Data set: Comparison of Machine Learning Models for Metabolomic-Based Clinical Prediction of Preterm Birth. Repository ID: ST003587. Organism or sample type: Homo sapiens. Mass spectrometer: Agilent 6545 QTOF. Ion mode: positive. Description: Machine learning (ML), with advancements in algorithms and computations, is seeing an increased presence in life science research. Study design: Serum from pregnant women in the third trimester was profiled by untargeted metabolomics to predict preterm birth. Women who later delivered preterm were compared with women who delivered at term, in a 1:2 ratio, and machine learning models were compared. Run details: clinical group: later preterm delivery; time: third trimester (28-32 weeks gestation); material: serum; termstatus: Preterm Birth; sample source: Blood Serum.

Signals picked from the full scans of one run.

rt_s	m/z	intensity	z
285	624.372	6.0e3	1
286	832.494	3.6e4	1
287	735.439	5.2e3	-
288	251.175	6.9e3	1
288	126.091	4.9e3	-
289	253.105	1.7e4	1
289	139.075	1.2e4	1
289	269.136	7.4e3	1
290	451.251	4.1e4	1
290	446.295	6.4e3	1
290	613.340	4.2e4	1
290	318.165	1.6e4	2
291	241.104	4.6e3	1
292	312.116	1.9e4	1
292	116.107	3.8e4	1
292	225.110	4.4e3	1
293	943.561	1.8e4	1
293	225.073	1.7e4	1
295	239.125	1.9e4	1
296	347.203	1.3e4	1
296	400.168	7.5e3	1
296	340.178	7.8e3	2
296	657.366	5.7e3	1
296	243.120	4.8e3	1
298	495.277	1.6e4	1
298	191.068	1.3e4	1
299	279.181	1.1e4	1
299	213.146	1.2e4	1
303	193.084	6.2e4	1
303	111.080	7.4e3	1
303	235.094	6.5e3	1
303	205.084	1.7e4	1
304	255.120	1.7e4	1
305	271.151	2.5e4	1
305	391.229	9.9e3	1
305	539.303	5.4e3	1
305	232.985	4.4e3	1
306	221.114	5.0e3	1
306	128.107	1.9e4	1
306	251.185	6.7e3	1
